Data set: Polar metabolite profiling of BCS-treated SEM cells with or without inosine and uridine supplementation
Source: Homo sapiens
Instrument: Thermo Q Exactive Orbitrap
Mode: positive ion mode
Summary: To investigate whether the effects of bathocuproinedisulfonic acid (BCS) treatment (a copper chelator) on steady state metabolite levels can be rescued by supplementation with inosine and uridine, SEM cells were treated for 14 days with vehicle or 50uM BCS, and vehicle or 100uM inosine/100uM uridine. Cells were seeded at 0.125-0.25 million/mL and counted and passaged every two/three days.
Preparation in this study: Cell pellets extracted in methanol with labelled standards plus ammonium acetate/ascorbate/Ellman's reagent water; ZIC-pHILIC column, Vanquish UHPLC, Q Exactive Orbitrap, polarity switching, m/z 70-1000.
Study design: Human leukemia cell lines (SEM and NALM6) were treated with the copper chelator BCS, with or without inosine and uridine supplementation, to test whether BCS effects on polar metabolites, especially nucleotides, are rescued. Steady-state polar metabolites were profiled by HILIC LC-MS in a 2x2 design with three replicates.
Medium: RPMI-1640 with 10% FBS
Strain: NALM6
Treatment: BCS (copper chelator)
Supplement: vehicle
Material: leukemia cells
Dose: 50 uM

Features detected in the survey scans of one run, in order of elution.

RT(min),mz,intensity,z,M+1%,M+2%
2.25,333.206,6.0e5,-,-,-
2.25,348.722,5.4e5,-,-,-
2.25,205.086,5.3e5,-,-,-
2.25,167.107,4.8e5,-,-,-
2.26,192.138,8.3e5,-,-,-
2.26,378.236,7.7e5,-,-,-
2.26,184.170,6.8e5,-,-,-
2.28,211.096,1.0e6,-,-,-
2.28,170.154,8.2e5,-,-,-
2.28,152.143,6.7e5,-,-,-
2.28,582.303,5.9e5,-,-,-
2.28,193.159,5.8e5,-,-,-
2.28,118.065,5.5e5,-,-,-
2.28,566.308,5.0e5,-,-,-
2.28,200.165,4.7e5,-,-,-
2.28,446.259,4.1e5,-,-,-
2.28,798.596,3.4e5,-,-,-
2.30,402.233,1.0e6,-,-,-
2.30,255.185,9.2e5,-,-,-
2.30,201.160,9.0e5,-,-,-
2.30,243.099,7.8e5,-,-,-
2.30,228.159,6.5e5,-,-,-
2.30,219.057,6.4e5,-,-,-
2.30,211.169,6.1e5,-,-,-
2.30,455.248,5.6e5,-,-,-
2.30,281.195,5.5e5,-,-,-
2.30,183.102,5.4e5,-,-,-
2.30,512.844,4.4e5,-,-,-
2.30,243.206,3.4e5,-,-,-
2.32,327.201,9.1e5,-,-,-
2.32,411.222,8.7e5,-,-,-
2.32,367.196,7.8e5,-,-,-
2.32,674.285,4.6e5,-,-,-
2.32,239.139,4.6e5,-,-,-
2.32,267.180,3.1e5,-,-,-
2.34,358.207,9.0e5,-,-,-
2.34,384.222,7.8e5,-,-,-
2.34,446.304,5.2e5,-,-,-
2.34,771.568,4.5e5,-,-,-
2.34,534.356,4.1e5,-,-,-
2.36,609.399,5.5e5,-,-,-
2.36,445.035,4.4e5,-,-,-
2.36,538.520,4.4e5,-,-,-
2.36,721.555,3.5e5,-,-,-
2.36,772.618,3.2e5,-,-,-
2.38,462.966,9.2e5,-,-,-
2.38,815.696,4.2e5,-,-,-
2.38,323.169,3.5e5,-,-,-
2.40,358.367,7.3e5,-,-,-
2.40,133.076,6.1e5,-,-,-
2.40,871.997,5.1e5,-,-,-
2.40,447.995,4.5e5,-,-,-
2.40,202.144,4.2e5,-,-,-
2.40,875.574,3.7e5,-,-,-
2.40,704.521,3.3e5,-,-,-
2.40,856.582,3.3e5,-,-,-
2.42,314.180,6.8e5,-,-,-
2.42,287.232,5.8e5,-,-,-
2.42,169.086,5.6e5,-,-,-
2.42,299.033,5.5e5,-,-,-
2.42,123.080,4.5e5,-,-,-
2.42,224.164,4.3e5,-,-,-
2.42,135.101,3.7e5,-,-,-
2.44,177.066,3.3e5,-,-,-
2.48,196.097,9.3e5,-,-,-
2.48,330.336,3.7e5,-,-,-
2.48,119.085,3.2e5,-,-,-
2.48,187.096,2.9e5,-,-,-
2.49,151.087,7.6e5,-,-,-
2.49,194.081,7.5e5,-,-,-
2.49,180.102,5.5e5,-,-,-
2.49,172.133,5.2e5,-,-,-
2.49,285.094,5.0e5,-,-,-
2.49,186.112,4.1e5,-,-,-
2.49,219.113,3.7e5,-,-,-
2.51,192.159,1.0e6,-,-,-
2.51,161.046,3.2e5,-,-,-
2.53,133.086,8.1e5,-,-,-
2.53,177.112,5.6e5,-,-,-
2.53,352.132,2.9e5,-,-,-
2.53,297.154,2.9e5,-,-,-
2.55,212.149,9.8e5,-,-,-
2.55,200.165,3.9e5,-,-,-
2.55,216.123,2.7e5,-,-,-
2.57,270.103,4.4e5,-,-,-
2.57,574.376,4.3e5,-,-,-
2.57,433.283,3.8e5,-,-,-
2.57,548.504,3.5e5,-,-,-
2.57,280.100,2.7e5,-,-,-
2.57,778.571,2.6e5,-,-,-
2.57,764.600,2.3e5,-,-,-
2.59,417.020,7.8e5,-,-,-
2.59,153.091,5.3e5,-,-,-
2.59,227.066,4.2e5,-,-,-
2.59,171.121,4.1e5,-,-,-
2.59,199.096,3.8e5,-,-,-
2.59,213.168,3.7e5,-,-,-
2.59,755.493,3.5e5,-,-,-
2.59,214.107,3.4e5,-,-,-
2.59,152.107,3.2e5,-,-,-
2.61,124.112,7.0e5,-,-,-
2.61,128.107,3.6e5,-,-,-
2.61,733.982,3.2e5,-,-,-
2.61,136.112,2.9e5,-,-,-
2.61,667.440,2.6e5,-,-,-
2.61,211.133,2.3e5,-,-,-
2.61,654.431,2.2e5,-,-,-
2.63,125.096,3.9e5,-,-,-
2.63,120.068,3.5e5,-,-,-
2.63,152.071,3.1e5,-,-,-
2.63,192.069,3.1e5,-,-,-
2.63,331.002,2.8e5,-,-,-
2.63,389.257,2.7e5,-,-,-
2.63,214.144,2.7e5,-,-,-
2.63,256.154,2.4e5,-,-,-
2.63,299.161,2.4e5,-,-,-
2.63,342.190,2.3e5,-,-,-
2.63,856.582,2.3e5,-,-,-
2.65,172.097,3.3e5,-,-,-
2.67,253.128,7.5e5,-,-,-
2.67,603.393,3.6e5,-,-,-
2.67,403.305,3.5e5,-,-,-
2.67,155.107,3.0e5,-,-,-
2.67,798.596,2.6e5,-,-,-
2.67,183.076,2.2e5,-,-,-
2.69,270.154,5.5e5,-,-,-
2.69,444.379,4.7e5,-,-,-
2.69,135.080,3.5e5,-,-,-
2.69,104.070,3.3e5,-,-,-
2.69,219.057,2.9e5,-,-,-
2.69,144.065,2.9e5,-,-,-
2.69,721.556,2.7e5,-,-,-
2.69,166.086,2.4e5,-,-,-
2.71,130.086,1.0e6,-,-,-
2.71,89.060,7.8e5,-,-,-
2.71,181.026,3.6e5,-,-,-
2.71,169.097,3.4e5,-,-,-
2.73,169.133,2.9e5,-,-,-
2.73,722.509,2.3e5,-,-,-
2.74,341.043,1.0e6,-,-,-
2.74,138.091,5.4e5,-,-,-
2.76,208.154,3.1e5,-,-,-
2.76,206.139,2.7e5,-,-,-
2.76,323.033,2.6e5,-,-,-
2.76,147.092,2.4e5,-,-,-
2.76,296.098,2.4e5,-,-,-
2.78,681.481,2.2e5,-,-,-
2.78,223.092,2.2e5,-,-,-
2.80,139.075,2.8e5,-,-,-
2.80,124.063,2.6e5,-,-,-
2.80,128.070,2.5e5,-,-,-
2.80,87.063,1.6e5,-,-,-
2.82,203.175,6.4e5,-,-,-
2.82,110.024,6.3e5,-,-,-
2.82,150.128,3.3e5,-,-,-
2.82,213.168,2.6e5,-,-,-
2.82,512.343,2.6e5,-,-,-
2.82,299.087,2.5e5,-,-,-
2.84,461.358,7.0e5,-,-,-
2.84,246.170,6.9e5,-,-,-
2.84,174.112,3.8e5,-,-,-
2.84,204.123,2.7e5,-,-,-
2.84,852.044,2.6e5,-,-,-
2.84,811.666,2.4e5,-,-,-
2.84,172.152,2.3e5,-,-,-
2.84,778.571,2.2e5,-,-,-
2.84,738.542,1.8e5,-,-,-
2.84,175.096,1.8e5,-,-,-
2.84,490.329,1.7e5,-,-,-
2.86,126.055,3.2e5,-,-,-
2.86,358.207,2.3e5,-,-,-
2.86,229.154,2.3e5,-,-,-
2.86,394.352,2.1e5,-,-,-
2.86,757.472,1.9e5,-,-,-
2.88,325.102,4.6e5,-,-,-
2.88,433.283,2.5e5,-,-,-
2.88,123.092,1.9e5,-,-,-
2.88,839.631,1.7e5,-,-,-
2.90,209.102,7.4e5,-,-,-
2.90,294.054,6.1e5,-,-,-
2.90,167.093,3.5e5,-,-,-
2.90,243.099,2.5e5,-,-,-
2.90,667.010,2.4e5,-,-,-
2.90,89.071,2.3e5,-,-,-
2.90,127.050,2.1e5,-,-,-
2.90,776.555,2.1e5,-,-,-
2.90,344.117,1.9e5,-,-,-
2.90,85.394,1.6e5,-,-,-
2.92,471.071,9.9e5,-,-,-
2.92,878.876,9.1e5,1,44,34
2.92,482.905,5.8e5,-,-,-
2.92,156.102,5.4e5,-,-,-
2.92,234.133,5.4e5,-,-,-
2.92,422.977,3.4e5,-,-,-
2.92,124.039,3.2e5,-,-,-
2.92,462.361,2.5e5,-,-,-
2.94,171.113,7.9e5,-,-,-
2.94,200.055,6.2e5,-,-,-
2.94,279.058,5.4e5,-,-,-
2.94,271.092,2.8e5,-,-,-
2.94,194.081,2.2e5,-,-,-
2.96,188.092,2.7e5,-,-,-
2.96,232.118,2.6e5,-,-,-
2.96,719.540,2.5e5,-,-,-
2.97,846.903,6.5e5,1,42,-
2.97,468.904,4.7e5,-,-,-
2.97,445.927,2.3e5,-,-,-
2.97,227.102,2.2e5,-,-,-
2.97,341.097,1.6e5,-,-,-
3.01,313.102,7.2e5,-,-,-
3.01,377.165,2.9e5,-,-,-
3.01,873.555,2.6e5,-,-,-
3.01,120.066,2.3e5,-,-,-
3.01,290.086,2.0e5,-,-,-
3.01,118.050,1.9e5,-,-,-
3.01,800.614,1.7e5,-,-,-
3.01,772.619,1.6e5,-,-,-
3.01,721.555,1.6e5,-,-,-
3.03,183.076,4.1e5,-,-,-
3.03,355.112,3.6e5,-,-,-
3.03,721.505,3.1e5,-,-,-
3.03,119.090,2.4e5,-,-,-
3.05,83.060,9.6e5,-,-,-
3.05,133.076,3.7e5,-,-,-
3.05,487.005,3.0e5,-,-,-
3.05,177.066,2.5e5,-,-,-
3.05,261.131,2.5e5,-,-,-
3.05,511.138,2.1e5,-,-,-
3.05,482.404,2.1e5,-,-,-
3.05,477.310,2.0e5,-,-,-
3.05,705.449,2.0e5,-,-,-
3.05,141.066,2.0e5,-,-,-
3.05,377.145,1.9e5,-,-,-
3.05,395.399,1.5e5,-,-,-
3.07,217.070,1.9e5,-,-,-
3.09,449.968,8.2e5,-,-,-
3.09,214.090,2.8e5,-,-,-
3.09,120.067,2.5e5,-,-,-
3.09,147.076,2.3e5,-,-,-
3.09,496.303,2.3e5,-,-,-
3.09,74.060,1.9e5,-,-,-
3.09,370.279,1.9e5,-,-,-
3.09,717.561,1.6e5,-,-,-
3.09,138.091,1.5e5,-,-,-
3.11,309.126,9.3e5,1,24,-
3.11,71.939,3.6e5,-,-,-
3.11,449.981,3.2e5,-,-,-
3.11,843.945,2.9e5,-,-,-
3.11,761.463,2.4e5,-,-,-
3.11,444.331,2.2e5,-,-,-
3.11,905.594,1.9e5,-,-,-
3.11,270.154,1.7e5,-,-,-
3.11,241.071,1.5e5,-,-,-
3.13,139.087,7.4e5,-,-,-
3.13,446.004,6.8e5,-,-,-
3.13,445.724,4.4e5,2,75,-
3.13,258.074,3.5e5,-,-,-
3.13,185.099,3.0e5,-,-,-
3.13,121.040,2.8e5,-,-,-
3.13,708.487,1.9e5,-,-,-
3.13,150.074,1.8e5,-,-,-
3.13,808.520,1.6e5,-,-,-
3.13,247.088,1.5e5,-,-,-
3.15,186.089,4.1e5,-,-,-
3.15,446.019,3.7e5,-,-,-
3.15,412.936,3.6e5,-,-,-
3.15,257.088,3.1e5,-,-,-
3.15,185.083,2.8e5,-,-,-
3.15,111.493,2.6e5,-,-,-
3.15,283.078,2.0e5,-,-,-
3.15,797.622,1.6e5,-,-,-
3.17,137.071,9.6e5,-,-,-
3.17,202.180,5.0e5,-,-,-
3.17,422.337,1.7e5,-,-,-
3.17,328.139,1.5e5,-,-,-
3.19,302.050,4.8e5,-,-,-
3.19,411.944,4.4e5,-,-,-
3.19,120.068,3.3e5,-,-,-
3.19,184.097,2.3e5,-,-,-
3.19,518.819,2.0e5,-,-,-
3.20,202.107,4.8e5,-,-,-
3.20,139.050,2.7e5,-,-,-
3.20,169.061,2.0e5,-,-,-
3.20,153.066,1.6e5,-,-,-
3.20,191.139,1.6e5,-,-,-
3.20,350.326,1.6e5,-,-,-
3.20,196.060,1.5e5,-,-,-
3.20,742.536,1.5e5,-,-,-
3.20,90.547,1.3e5,-,-,-
3.22,259.081,6.8e5,-,-,-
3.22,428.950,3.6e5,-,-,-
3.22,146.117,2.4e5,-,-,-
3.22,211.088,2.3e5,-,-,-
3.22,197.128,2.3e5,-,-,-
3.22,180.175,1.5e5,-,-,-
3.24,198.087,7.6e5,-,-,-
3.24,201.087,3.0e5,-,-,-
3.24,190.107,1.7e5,-,-,-
3.24,72.050,1.7e5,-,-,-
3.24,447.941,1.5e5,-,-,-
3.26,359.108,4.1e5,-,-,-
3.26,71.939,3.9e5,-,-,-
3.26,446.028,2.1e5,-,-,-
3.26,868.508,1.9e5,-,-,-
3.26,260.185,1.9e5,-,-,-
3.26,477.309,1.6e5,-,-,-
3.26,424.364,1.3e5,-,-,-
3.28,649.464,1.0e6,1,21,-
3.28,841.948,9.6e5,-,-,-
3.28,290.086,5.1e5,-,-,-
3.28,215.066,3.1e5,-,-,-
3.28,355.122,1.9e5,-,-,-
3.28,830.540,1.9e5,-,-,-
3.28,222.122,1.7e5,-,-,-
3.28,726.537,1.7e5,-,-,-
3.28,825.486,1.5e5,-,-,-
3.28,754.568,1.4e5,-,-,-
3.30,150.055,2.4e5,-,-,-
3.30,527.661,2.3e5,-,-,-
3.30,526.432,1.7e5,-,-,-
3.30,446.219,1.7e5,-,-,-
3.32,446.234,2.2e5,-,-,-
3.32,229.064,2.2e5,-,-,-
3.32,134.060,1.7e5,-,-,-
3.34,102.091,1.6e5,-,-,-
3.34,128.107,1.3e5,-,-,-
3.34,492.985,1.2e5,-,-,-
3.36,152.071,7.5e5,-,-,-
3.36,245.095,3.8e5,-,-,-
3.36,842.951,3.2e5,-,-,-
3.36,804.486,2.3e5,-,-,-
3.36,814.686,1.5e5,-,-,-
3.36,798.597,1.4e5,-,-,-
3.38,276.144,2.5e5,-,-,-
3.38,140.070,1.3e5,-,-,-
3.40,294.154,5.4e5,-,-,-
3.40,446.003,4.5e5,-,-,-
3.40,414.029,4.3e5,-,-,-
3.40,171.076,3.7e5,-,-,-
3.40,159.076,3.6e5,-,-,-
3.40,446.227,2.2e5,-,-,-
3.40,342.027,1.6e5,-,-,-
3.43,131.034,6.7e5,-,-,-
3.43,186.076,6.0e5,-,-,-
3.43,126.055,2.0e5,-,-,-
3.43,158.117,1.8e5,-,-,-
3.43,631.413,1.7e5,-,-,-
3.43,310.110,1.6e5,-,-,-
3.43,234.011,1.5e5,-,-,-
3.43,138.055,1.4e5,-,-,-
3.43,717.561,1.3e5,-,-,-
3.45,73.076,7.5e5,-,-,-
3.45,218.138,5.1e5,-,-,-
3.45,380.167,3.7e5,-,-,-
3.45,95.060,3.7e5,-,-,-
3.45,332.330,3.5e5,-,-,-
3.45,425.287,2.1e5,-,-,-
3.45,435.939,1.8e5,-,-,-
3.45,215.139,1.6e5,-,-,-
3.45,177.066,1.6e5,-,-,-
3.45,722.508,1.5e5,-,-,-
3.45,114.074,1.3e5,-,-,-
3.45,100.039,1.3e5,-,-,-
3.45,761.463,1.2e5,-,-,-
3.47,168.065,4.8e5,-,-,-
3.47,215.102,2.6e5,-,-,-
3.47,284.331,1.9e5,-,-,-
3.47,653.927,1.6e5,-,-,-
3.47,164.055,1.4e5,-,-,-
3.49,235.007,5.4e5,-,-,-
3.49,548.504,1.3e5,-,-,-
3.51,271.092,2.1e5,-,-,-
3.51,141.066,1.8e5,-,-,-
3.51,212.055,1.4e5,-,-,-
3.53,281.140,1.6e5,-,-,-
3.53,167.101,1.5e5,-,-,-
3.53,310.129,1.5e5,-,-,-
3.53,570.458,1.4e5,-,-,-
3.53,446.028,1.3e5,-,-,-
3.53,778.572,1.3e5,-,-,-
3.55,241.154,6.2e5,-,-,-
3.55,158.096,1.4e5,-,-,-
3.55,176.092,1.2e5,-,-,-
3.55,537.192,1.1e5,-,-,-
3.55,314.146,1.1e5,-,-,-
3.55,247.088,1.0e5,-,-,-
3.57,230.066,6.3e5,-,-,-
3.57,127.087,5.2e5,-,-,-
3.57,90.108,2.2e5,-,-,-
3.57,288.082,1.7e5,-,-,-
3.57,116.070,1.5e5,-,-,-
3.57,260.185,1.2e5,-,-,-
3.57,258.170,1.1e5,-,-,-
3.59,304.299,5.6e5,-,-,-
3.59,491.983,5.4e5,-,-,-
3.59,708.487,1.3e5,-,-,-
3.59,772.618,1.2e5,-,-,-
3.59,328.139,1.1e5,-,-,-
3.61,255.043,3.4e5,-,-,-
3.61,229.154,3.2e5,-,-,-
